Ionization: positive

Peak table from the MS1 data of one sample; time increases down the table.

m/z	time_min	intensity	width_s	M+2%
218.974	3.59	3.7e3	3	-
613.841	3.60	9.0e3	2	-
237.002	3.60	5.2e3	6	-
706.873	3.60	2.2e4	2	-
714.854	3.60	2.0e4	2	-
477.577	3.60	9.9e3	2	-
725.845	3.60	6.3e3	2	-
733.828	3.60	5.5e3	2	-
489.556	3.60	5.3e3	2	-
471.580	3.60	4.3e3	2	-
717.864	3.60	3.8e3	2	-
236.168	3.61	6.0e3	5	-
998.495	3.61	3.5e3	3	-
167.548	3.62	4.0e3	5	-
149.060	3.62	1.4e4	2	-
199.130	3.62	6.4e3	1	-
295.049	3.62	4.6e3	2	-
646.825	3.63	1.0e4	3	-
231.910	3.63	5.8e3	3	-
217.104	3.63	4.2e3	4	-
646.576	3.63	1.3e4	2	-
646.324	3.63	8.0e3	3	-
312.155	3.63	4.8e3	3	-
861.426	3.63	4.2e3	1	-
647.076	3.64	4.9e3	3	-
126.996	3.64	4.5e3	3	-
456.188	3.64	4.0e3	2	-
768.251	3.65	8.8e3	3	-
768.422	3.65	1.3e4	2	-
921.902	3.65	1.1e4	2	-
922.101	3.65	8.9e3	2	-
921.703	3.65	8.3e3	2	-
768.756	3.65	7.2e3	3	-
922.305	3.65	6.3e3	3	-
234.206	3.65	4.6e3	3	-
922.507	3.65	4.0e3	3	-
768.081	3.65	3.9e3	3	-
768.091	3.66	3.7e3	3	-
257.975	3.66	4.4e3	4	-
218.151	3.67	5.5e3	5	-
255.945	3.68	1.6e4	91	-
737.402	3.68	1.3e4	3	-
884.481	3.68	8.4e3	3	-
885.083	3.68	6.3e3	3	-
273.955	3.68	4.2e3	3	-
884.677	3.68	1.0e4	3	-
737.236	3.68	9.7e3	3	-
737.740	3.68	6.6e3	3	-
218.154	3.68	5.3e3	2	-
342.079	3.68	4.8e3	2	-
885.278	3.68	3.9e3	2	-
547.781	3.69	7.8e3	2	-
231.907	3.71	6.3e3	11	-
814.631	3.72	3.3e3	2	-
591.314	3.73	5.1e3	2	-
272.936	3.73	9.0e3	37	-
232.930	3.73	7.3e3	3	-
273.955	3.74	4.8e3	2	-
176.557	3.74	4.3e3	3	-
239.966	3.74	7.9e3	11	-
236.999	3.74	5.1e3	5	-
337.229	3.75	5.5e3	2	-
282.903	3.75	3.7e3	10	-
891.035	3.75	5.5e3	2	-
696.943	3.75	3.6e3	1	-
326.086	3.76	1.6e4	2	-
328.083	3.76	5.5e3	2	-
697.142	3.76	4.7e3	2	-
890.833	3.76	4.3e3	2	-
742.535	3.76	3.6e3	2	-
749.965	3.76	5.7e3	2	-
749.761	3.76	4.9e3	2	-
750.166	3.76	4.7e3	2	-
937.200	3.76	3.8e3	2	-
837.451	3.76	3.4e3	3	-
837.657	3.76	3.3e3	3	-
318.208	3.77	3.7e3	2	-
256.954	3.77	3.6e3	41	-
773.164	3.77	5.0e3	2	-
922.080	3.77	3.9e3	2	-
768.740	3.77	3.7e3	2	-
853.258	3.77	3.5e3	2	-
853.657	3.77	3.4e3	2	-
772.911	3.77	3.3e3	2	-
788.920	3.77	3.2e3	2	-
914.293	3.78	2.7e4	2	-
913.890	3.78	2.2e4	2	-
762.249	3.78	2.0e4	3	-
914.496	3.78	1.9e4	3	-
914.692	3.78	1.1e4	2	-
913.692	3.78	9.3e3	2	-
768.240	3.78	7.9e3	3	-
921.684	3.78	6.0e3	3	-
921.884	3.78	5.4e3	2	-
658.640	3.78	4.7e3	2	-
765.739	3.78	3.7e3	2	-
853.453	3.78	3.7e3	2	-
918.497	3.78	3.4e3	2	-
761.584	3.78	1.3e4	4	-
768.408	3.78	6.8e3	3	-
237.002	3.78	4.9e3	3	-
921.475	3.78	4.1e3	2	-
385.146	3.79	1.5e4	2	-
218.974	3.79	3.5e3	2	-
758.567	3.80	7.2e3	24	-
218.151	3.80	5.7e3	9	-
505.720	3.80	3.9e3	2	-
147.034	3.81	3.9e3	2	-
204.174	3.82	5.5e3	3	-
928.447	3.82	4.1e3	2	-
773.709	3.82	6.0e3	2	-
773.877	3.82	5.0e3	2	-
774.046	3.82	4.1e3	3	-
928.243	3.82	3.8e3	3	-
844.654	3.82	3.7e3	2	-
928.052	3.82	3.4e3	2	-
844.247	3.83	8.2e3	2	-
844.455	3.83	5.5e3	2	-
844.046	3.83	5.0e3	2	-
257.979	3.83	4.3e3	23	-
282.903	3.83	3.3e3	3	-
676.797	3.83	7.3e3	2	-
734.357	3.83	4.6e3	2	-
657.825	3.83	4.5e3	2	-
734.157	3.83	4.3e3	2	-
734.563	3.83	4.3e3	4	-
315.176	3.83	4.0e3	3	-
126.991	3.84	5.1e3	34	-
608.746	3.84	3.6e3	2	-
787.179	3.84	6.4e3	2	-
786.980	3.84	5.5e3	2	-
787.379	3.84	5.4e3	2	-
787.588	3.84	5.2e3	3	-
962.117	3.84	4.0e3	2	-
315.180	3.84	3.9e3	4	-
974.766	3.84	3.3e3	2	-
279.092	3.85	8.5e3	19	-
786.973	3.85	5.0e3	3	-
237.002	3.85	4.9e3	7	-
772.580	3.85	3.7e3	3	-
389.252	3.85	3.3e3	4	-
236.999	3.86	4.8e3	8	-
866.662	3.86	4.2e3	2	-
784.581	3.86	3.7e3	16	-
847.460	3.86	3.5e3	2	-
218.154	3.87	5.7e3	2	-
282.907	3.87	3.8e3	4	-
867.066	3.87	3.8e3	2	-
714.717	3.89	3.8e3	3	-
218.977	3.90	3.6e3	10	-
759.571	3.91	3.5e3	19	-
399.769	3.91	6.0e3	13	-
809.790	3.91	4.8e3	3	-
810.002	3.92	4.5e3	3	-
787.601	3.92	3.6e3	19	-
810.199	3.92	3.3e3	1	-
177.950	3.93	4.4e3	3	-
480.336	3.93	3.3e3	2	-
760.581	3.94	1.8e4	23	-
282.903	3.94	3.3e3	4	-
782.563	3.94	5.4e3	27	-
272.933	3.95	7.8e3	4	-
975.512	3.95	3.5e3	3	-
975.920	3.95	3.3e3	2	-
975.711	3.95	3.8e3	2	-
126.994	3.98	4.1e3	5	-
786.598	3.98	7.3e3	25	-
399.771	3.99	5.9e3	12	-
177.951	3.99	4.4e3	4	-
714.370	4.00	5.7e3	2	-
218.151	4.00	5.1e3	23	-
199.188	4.00	5.0e3	27	-
316.054	4.01	1.5e4	2	-
318.880	4.01	1.5e4	2	-
188.919	4.01	1.4e4	1	-
231.908	4.01	8.9e3	11	-
273.955	4.01	7.1e3	10	-
414.336	4.05	1.2e4	2	-
279.092	4.05	7.8e3	3	-
808.583	4.08	3.9e3	10	-
236.999	4.08	5.0e3	5	-
427.266	4.10	4.4e3	3	-
177.955	4.11	4.7e3	4	-
296.117	4.13	8.8e3	2	-
788.617	4.13	4.9e3	22	-
299.110	4.13	7.8e3	3	-
776.430	4.14	3.4e3	2	-
177.951	4.16	4.6e3	5	-
237.002	4.17	5.0e3	5	-
375.234	4.17	5.9e3	2	-
788.608	4.17	4.1e3	3	-
279.096	4.18	7.8e3	5	-
126.996	4.19	4.2e3	2	-
257.979	4.19	4.1e3	8	-
279.092	4.20	8.7e3	15	-
213.146	4.20	6.5e3	2	-
231.910	4.20	5.7e3	2	-
471.184	4.21	1.8e4	2	-
126.991	4.21	4.5e3	3	-
257.975	4.21	4.0e3	3	-
